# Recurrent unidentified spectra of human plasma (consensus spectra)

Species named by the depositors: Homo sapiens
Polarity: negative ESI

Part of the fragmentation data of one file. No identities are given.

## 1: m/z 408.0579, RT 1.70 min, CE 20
        M/Z Rel. Int. %
    92.9278         100
   350.0985          23
   188.0457          16
   282.0487          14
   130.0870           9
   260.0666           8
   202.1079           6
   246.0041           6

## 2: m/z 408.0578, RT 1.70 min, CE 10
        M/Z Rel. Int. %
   408.0568         100
    92.9276          69
   282.0485          18
   350.0984          18
   246.0040          14
   318.0252           7
   188.0451           4
   292.1396           3

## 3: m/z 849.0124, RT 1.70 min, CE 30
        M/Z Rel. Int. %
   464.9571         100
   360.9460          31
   191.0192          25
   374.9617          12
   338.9642          10
   111.0082          10
   442.9751           9
   465.9610           8
   402.9566           8
   420.9675           4

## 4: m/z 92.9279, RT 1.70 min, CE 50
        M/Z Rel. Int. %
    65.0394         100
    65.0142          25
    75.0235          18
    90.9038           9
    64.0062           8

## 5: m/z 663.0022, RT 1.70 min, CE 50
        M/Z Rel. Int. %
   111.0095         100
   240.9714          76
    87.0096          35
   218.9894          23
   191.0204          17
    85.0303          17
   234.9839          15
   230.9866          13
   322.9737          10
   282.9815           9
   344.9824           9
   300.9924           8
   129.0198           7
   236.9997           6
   190.9942           5
   295.9312           5
   148.9837           4
   257.0026           4

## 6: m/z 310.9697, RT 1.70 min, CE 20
        M/Z Rel. Int. %
   191.0198         100
   111.0090          23
   192.0231           5

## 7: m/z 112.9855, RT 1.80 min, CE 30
        M/Z Rel. Int. %
    68.9955         100

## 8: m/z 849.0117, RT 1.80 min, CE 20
        M/Z Rel. Int. %
   464.9569         100
   191.0184          69
   656.9835          25
   111.0075          11
   442.9745           9
   465.9607           7
   192.0217           5

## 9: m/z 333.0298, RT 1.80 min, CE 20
        M/Z Rel. Int. %
   275.0704         100
   276.0737           8
   167.0823           6
   333.0293           5
   297.0524           5

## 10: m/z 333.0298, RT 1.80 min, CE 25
        M/Z Rel. Int. %
   275.0704         100
   167.0822          25
   276.0740           9
   231.0806           7
   184.0486           4
   260.0469           4
   211.0720           4

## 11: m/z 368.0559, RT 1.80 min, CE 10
        M/Z Rel. Int. %
   368.0551         100
   248.0131          78
   310.0965           7
   249.0160           5

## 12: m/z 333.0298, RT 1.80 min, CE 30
        M/Z Rel. Int. %
   275.0704         100
   167.0823          78
   184.0486          19
   231.0806          18
   260.0471          12
   211.0721           9
   276.0738           9
   216.0568           6
   168.0854           5

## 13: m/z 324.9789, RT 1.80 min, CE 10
        M/Z Rel. Int. %
   324.9792         100
   234.9832          94
   234.9025           8
   191.0194           7
   220.9674           6
   235.9868           5
   212.9853           5
   213.0013           4

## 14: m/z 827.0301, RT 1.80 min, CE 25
        M/Z Rel. Int. %
   442.9745         100
   191.0184          26
   338.9636          18
   380.9741          15
   111.0074          10
   424.9638          10
   443.9783           8
   336.9841           6

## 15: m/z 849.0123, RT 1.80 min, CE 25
        M/Z Rel. Int. %
   464.9569         100
   191.0191          27
   442.9746           9
   465.9607           8
   111.0080           7
   360.9460           5

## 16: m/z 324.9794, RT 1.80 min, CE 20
        M/Z Rel. Int. %
   234.9837         100
   191.0198          13
   213.0017           9
    87.0090           7
   235.9869           5
   220.9679           4
   158.9388           4

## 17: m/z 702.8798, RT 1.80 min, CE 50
        M/Z Rel. Int. %
   336.8711         100
   310.8918          42
   354.8817          31
   270.8605          24
   328.9026          12
   337.8737           9
   111.0081           7
   312.8709           7
   267.8735           5
   288.8710           5
   240.9701           5
   356.9488           5

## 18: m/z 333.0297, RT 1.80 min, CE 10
        M/Z Rel. Int. %
   333.0290         100
   275.0703          54
   297.0519           5
   276.0739           4
   287.0454           3
   269.0307           2

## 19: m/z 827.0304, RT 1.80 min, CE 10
        M/Z Rel. Int. %
   191.0185         100
   442.9746          59
   635.0016          30
   405.0272          13
   192.0217           5

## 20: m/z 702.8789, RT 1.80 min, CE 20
        M/Z Rel. Int. %
   422.8710         100
   510.8506          98
   191.0187          43
   511.8562          28
   423.8766          21
   396.8918          12
   467.8689          10
   111.0077           9
   336.8706           8
   378.8818           4
   441.8823           4

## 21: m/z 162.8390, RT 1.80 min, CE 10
        M/Z Rel. Int. %
   162.8387         100
   103.0399           1

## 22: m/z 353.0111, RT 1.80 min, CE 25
        M/Z Rel. Int. %
   309.0205         100
   265.0307          81
   353.0102          56
   310.0223          13
   266.0326           8
   308.0245           6
   215.0673           5
   264.0344           5
   162.8390           4
   241.9993           4

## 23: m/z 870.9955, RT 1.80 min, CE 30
        M/Z Rel. Int. %
   486.9380         100
   191.0185          56
   111.0075          20
   448.9916          13
   486.8923          13
   344.9805           8
   487.9411           8
   382.9280           7
   400.9379           4
   398.9588           4

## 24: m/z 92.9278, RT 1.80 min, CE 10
        M/Z Rel. Int. %
    92.9277         100
    90.9039           2

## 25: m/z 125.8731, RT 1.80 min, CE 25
        M/Z Rel. Int. %
   125.8729         100
    89.0242           1

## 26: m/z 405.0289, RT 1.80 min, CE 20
        M/Z Rel. Int. %
   191.0193         100
   111.0083          10
   192.0226           6

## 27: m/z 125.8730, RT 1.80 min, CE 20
        M/Z Rel. Int. %
   125.8729         100
    89.0242           1

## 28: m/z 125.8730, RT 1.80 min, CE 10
        M/Z Rel. Int. %
   125.8728         100
    89.0241           1

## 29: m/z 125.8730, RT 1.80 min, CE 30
        M/Z Rel. Int. %
   125.8729         100
    89.0241           1
    79.9570           1
    78.9588           1

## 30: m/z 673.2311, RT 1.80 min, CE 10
        M/Z Rel. Int. %
   673.2293         100
   290.0874           3
   162.8380           1

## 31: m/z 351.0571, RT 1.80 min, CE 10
        M/Z Rel. Int. %
   351.0562         100
   188.0456           1
   260.0664           1
   175.0242           1

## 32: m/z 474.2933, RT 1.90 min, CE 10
        M/Z Rel. Int. %
   474.2922         100

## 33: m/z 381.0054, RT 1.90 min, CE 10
        M/Z Rel. Int. %
   381.0045         100
   191.0192          40
   192.0226           3
   276.9939           2
   234.9832           2
   312.9262           2

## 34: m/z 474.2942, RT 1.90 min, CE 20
        M/Z Rel. Int. %
   474.2930         100
   384.9078           1

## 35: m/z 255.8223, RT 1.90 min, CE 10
        M/Z Rel. Int. %
   219.8450         100
   255.8218          57
   199.0721          13
   220.8448           5

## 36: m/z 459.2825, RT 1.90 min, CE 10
        M/Z Rel. Int. %
   459.2814         100
   368.9412           1

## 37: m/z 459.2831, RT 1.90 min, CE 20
        M/Z Rel. Int. %
   459.2822         100
   354.9376           2
   324.9615           2
   368.9430           1
   440.9347           1

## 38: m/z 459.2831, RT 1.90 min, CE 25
        M/Z Rel. Int. %
   459.2822         100
   331.2350           2
   354.9365           2
   324.9621           2
   441.2717           1
   268.9370           1
   282.9410           1

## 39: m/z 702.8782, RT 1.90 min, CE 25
        M/Z Rel. Int. %
   422.8709         100
   423.8775          32
   336.8707          31
   396.8915          30
   510.8504          24
   191.0186          24
   395.8837          18
   354.8811          10
   378.8809           9
   511.8558           9
   467.8680           8
   111.0075           8
   440.8816           4

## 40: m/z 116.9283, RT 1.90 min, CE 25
        M/Z Rel. Int. %
   116.9282         100
    99.9256          34
    73.0293           7

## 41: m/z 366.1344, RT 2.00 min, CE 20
        M/Z Rel. Int. %
   366.1337         100
   160.9178           1
    96.9598           1

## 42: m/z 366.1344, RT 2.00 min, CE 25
        M/Z Rel. Int. %
   366.1336         100
    96.9600           4

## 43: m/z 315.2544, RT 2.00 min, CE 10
        M/Z Rel. Int. %
   315.2536         100
   279.9076           1
   269.0774           1
   278.0754           1
   219.8452           1
   243.0198           1

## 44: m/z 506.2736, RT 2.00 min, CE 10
        M/Z Rel. Int. %
   506.2723         100

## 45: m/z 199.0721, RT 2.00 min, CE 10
        M/Z Rel. Int. %
   199.0720         100
   155.0823          15
   178.2334           1

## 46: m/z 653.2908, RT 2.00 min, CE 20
        M/Z Rel. Int. %
   653.2893         100
   524.2470          32
   506.2358          12
   351.1666           8
   369.1775           6
   282.1201           4
   498.2196           4
   525.2479           4
   378.1771           3

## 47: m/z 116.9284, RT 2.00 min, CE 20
        M/Z Rel. Int. %
   116.9282         100
    99.9256          11
    73.0293           3
    71.0500           1

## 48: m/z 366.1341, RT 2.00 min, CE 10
        M/Z Rel. Int. %
   366.1333         100
   294.8765           1

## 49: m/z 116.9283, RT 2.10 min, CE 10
        M/Z Rel. Int. %
   116.9282         100
    73.0293           1
    99.9256           1

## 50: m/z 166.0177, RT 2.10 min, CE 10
        M/Z Rel. Int. %
   166.0175         100
   122.0243           9
   136.9319           3
    96.9597           2
   121.0291           2
   138.9289           1
   124.0070           1
   121.9041           1
    79.9569           1

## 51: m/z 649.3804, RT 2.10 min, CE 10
        M/Z Rel. Int. %
   649.3792         100
   558.8778           4
   468.8824           2

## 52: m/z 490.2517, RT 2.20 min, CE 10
        M/Z Rel. Int. %
    88.9877         100
   490.2507          42

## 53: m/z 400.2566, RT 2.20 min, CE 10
        M/Z Rel. Int. %
   400.2557         100

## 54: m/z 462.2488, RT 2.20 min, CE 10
        M/Z Rel. Int. %
   462.2480         100
   372.8704           4

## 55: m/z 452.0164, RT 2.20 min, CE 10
        M/Z Rel. Int. %
   262.0040         100
   452.0155          65
   316.9474          16
   320.0460          14
   263.0071          10
   248.9599           9

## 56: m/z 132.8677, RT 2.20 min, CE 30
        M/Z Rel. Int. %
   132.8675         100
    71.0133           4
    59.0134           2

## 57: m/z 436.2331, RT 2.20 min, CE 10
        M/Z Rel. Int. %
   436.2322         100
   400.2559           1

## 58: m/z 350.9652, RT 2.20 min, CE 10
        M/Z Rel. Int. %
   350.9643         100
   278.9045           5
   282.9136           3
   145.0143           2
   296.9904           2

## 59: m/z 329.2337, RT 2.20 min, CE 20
        M/Z Rel. Int. %
   329.2330         100
    92.9275           2
   128.0347           2
    94.9245           2
   201.1239           1
   209.8918           1
   311.9771           1
   146.9228           1
   283.0243           1

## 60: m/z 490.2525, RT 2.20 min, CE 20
        M/Z Rel. Int. %
    88.9886         100
    60.9937           5

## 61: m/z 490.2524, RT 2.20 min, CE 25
        M/Z Rel. Int. %
    88.9885         100
    60.9937           7
   454.1751           6

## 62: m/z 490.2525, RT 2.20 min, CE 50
        M/Z Rel. Int. %
    88.9886         100
    60.9937          21

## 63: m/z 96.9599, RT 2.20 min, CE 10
        M/Z Rel. Int. %
    96.9598         100
    78.9588           2

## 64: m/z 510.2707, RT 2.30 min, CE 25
        M/Z Rel. Int. %
   510.2696         100
   474.2931          88
   475.2964          17

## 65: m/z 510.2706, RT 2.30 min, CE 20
        M/Z Rel. Int. %
   510.2696         100
   474.2932          23
   475.2964           5

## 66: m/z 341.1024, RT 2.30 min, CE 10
        M/Z Rel. Int. %
   341.1017         100
   228.9595           2
   268.8928           1
   228.9962           1

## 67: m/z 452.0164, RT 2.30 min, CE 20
        M/Z Rel. Int. %
   262.0041         100
   199.9406          12
   112.9849          11
   263.0072          11
   155.9508           7
   248.9601           7

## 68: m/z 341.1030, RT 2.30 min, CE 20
        M/Z Rel. Int. %
   341.1023         100
   261.1457          10
   116.9827           2
   138.9648           2
    96.9600           1

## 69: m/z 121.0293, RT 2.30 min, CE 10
        M/Z Rel. Int. %
   121.0292         100
    61.9879           5
    95.1285           1

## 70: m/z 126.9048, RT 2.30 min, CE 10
        M/Z Rel. Int. %
   126.9047         100
    87.0085           1

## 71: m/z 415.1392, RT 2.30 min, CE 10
        M/Z Rel. Int. %
   415.1382         100
   324.9787           4
   324.7970           2

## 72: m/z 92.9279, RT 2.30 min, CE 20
        M/Z Rel. Int. %
    92.9278         100
    90.9039          12
    65.0140           3

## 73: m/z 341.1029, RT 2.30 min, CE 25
        M/Z Rel. Int. %
   341.1023         100
   261.1456          45
    96.9604           6
   262.1492           5
   213.0548           2

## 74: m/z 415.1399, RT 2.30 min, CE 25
        M/Z Rel. Int. %
   415.1391         100
   335.1822          16
    96.9601           3
   234.9836           2
   336.1853           2
